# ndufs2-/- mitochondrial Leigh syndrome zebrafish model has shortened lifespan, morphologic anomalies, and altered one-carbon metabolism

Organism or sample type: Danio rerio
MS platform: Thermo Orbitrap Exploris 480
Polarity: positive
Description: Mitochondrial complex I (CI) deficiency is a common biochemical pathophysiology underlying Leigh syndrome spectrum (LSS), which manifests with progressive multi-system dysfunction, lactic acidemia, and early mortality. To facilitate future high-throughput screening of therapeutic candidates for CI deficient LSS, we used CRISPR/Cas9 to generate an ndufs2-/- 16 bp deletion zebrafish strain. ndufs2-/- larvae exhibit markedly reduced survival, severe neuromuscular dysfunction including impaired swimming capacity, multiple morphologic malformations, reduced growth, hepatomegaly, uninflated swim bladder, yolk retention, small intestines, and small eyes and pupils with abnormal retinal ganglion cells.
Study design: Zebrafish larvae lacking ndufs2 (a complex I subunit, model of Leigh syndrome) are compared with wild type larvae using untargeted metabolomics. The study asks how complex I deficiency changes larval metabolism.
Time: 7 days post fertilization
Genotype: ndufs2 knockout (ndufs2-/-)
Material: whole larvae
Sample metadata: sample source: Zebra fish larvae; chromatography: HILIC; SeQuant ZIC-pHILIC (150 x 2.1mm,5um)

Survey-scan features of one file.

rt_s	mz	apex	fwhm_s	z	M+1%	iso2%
754	1049.358	3.9e5	10	-	-	-
754	1049.541	3.5e5	13	-	-	-
754	1049.084	1.4e5	24	-	-	-
754	95.061	1.3e5	194	-	-	-
754	158.165	1.1e5	87	-	-	-
754	477.151	9.5e4	13	-	-	-
755	366.041	1.0e6	30	-	-	-
755	356.186	5.0e5	16	-	-	-
755	638.247	3.6e5	14	1	31	-
755	709.093	3.4e5	11	-	-	-
755	514.123	3.3e5	19	1	19	-
755	962.329	3.1e5	16	-	-	-
755	888.227	2.7e5	26	-	-	-
755	961.662	1.7e5	7	-	-	-
755	1031.806	1.7e5	13	-	-	-
755	270.149	1.4e5	20	-	-	-
755	512.147	1.1e5	14	-	-	-
755	741.041	1.1e5	21	-	-	-
755	279.160	8.5e4	119	-	-	-
757	291.114	3.2e5	22	-	-	-
757	293.219	2.1e5	13	-	-	-
757	231.092	1.9e5	16	-	-	-
757	247.167	1.8e5	121	-	-	-
757	1153.892	1.1e5	33	-	-	-
757	164.092	1.0e5	164	-	-	-
757	377.198	1.0e5	20	-	-	-
757	317.177	9.1e4	14	-	-	-
758	148.110	9.2e5	19	1	8	-
758	1049.267	3.9e5	9	-	-	-
758	388.024	3.8e5	14	-	-	-
758	195.123	3.1e5	7	-	-	-
758	130.085	2.6e5	14	-	-	-
758	249.103	2.5e5	21	-	-	-
758	102.091	2.3e5	29	-	-	-
758	229.104	2.1e5	26	-	-	-
758	463.283	1.8e5	13	-	-	-
758	112.076	1.7e5	19	-	-	-
758	101.107	1.6e5	17	-	-	-
758	660.229	1.5e5	14	-	-	-
758	111.092	1.4e5	290	-	-	-
758	1134.686	1.4e5	20	-	-	-
758	213.095	1.2e5	14	-	-	-
758	530.097	1.2e5	16	-	-	-
758	536.105	1.1e5	17	-	-	-
758	1031.443	1.1e5	10	-	-	-
758	212.092	9.9e4	16	-	-	-
760	1049.449	3.5e5	10	-	-	-
760	413.165	3.1e5	19	-	-	-
760	403.997	2.2e5	17	-	-	-
760	682.211	1.0e5	9	-	-	-
760	333.170	9.4e4	31	-	-	-
760	170.097	8.3e4	21	-	-	-
761	207.051	3.1e5	20	-	-	-
761	327.081	2.1e5	32	-	-	-
761	130.089	1.8e5	14	-	-	-
761	315.188	1.7e5	19	-	-	-
761	194.085	1.6e5	17	-	-	-
762	146.165	5.2e5	121	-	-	-
762	120.102	5.0e5	207	-	-	-
762	1153.993	2.0e5	6	-	-	-
762	1049.905	1.3e5	20	-	-	-
762	485.265	1.1e5	13	-	-	-
762	887.919	1.1e5	13	-	-	-
762	337.170	1.1e5	19	-	-	-
762	603.234	9.3e4	11	-	-	-
762	285.070	8.9e4	30	-	-	-
764	175.119	1.5e6	4	-	-	-
764	191.077	9.1e5	20	1	7	-
764	169.095	6.4e5	16	-	-	-
764	185.069	3.4e5	11	-	-	-
764	359.165	2.7e5	17	-	-	-
764	204.087	8.7e4	112	-	-	-
765	435.147	1.9e5	14	-	-	-
765	80.050	1.5e5	23	-	-	-
765	155.082	1.0e5	289	-	-	-
765	527.253	9.8e4	11	-	-	-
767	385.029	1.4e5	23	-	-	-
767	375.139	1.4e5	16	-	-	-
768	401.003	8.6e4	13	-	-	-
770	128.071	2.6e5	132	-	-	-
770	363.047	1.3e5	24	-	-	-
772	386.208	1.6e5	17	-	-	-
772	481.017	1.0e5	17	-	-	-
772	503.000	9.0e4	26	-	-	-
777	1049.449	1.9e5	16	-	-	-
778	1031.897	1.1e5	17	-	-	-
778	1049.632	8.8e4	16	-	-	-
780	158.093	5.1e5	17	-	-	-
780	1031.533	8.0e4	20	-	-	-
781	888.228	1.3e5	13	-	-	-
781	1134.586	1.1e5	14	2	88	-
783	122.081	2.2e5	6	-	-	-
783	1134.886	1.2e5	10	-	-	-
783	355.087	8.5e4	16	-	-	-
784	176.116	7.5e5	21	1	7	-
784	219.083	2.3e5	16	-	-	-
784	122.082	1.7e5	10	-	-	-
784	213.075	1.7e5	17	-	-	-
784	235.057	1.3e5	19	-	-	-
785	197.101	5.0e5	20	1	7	-
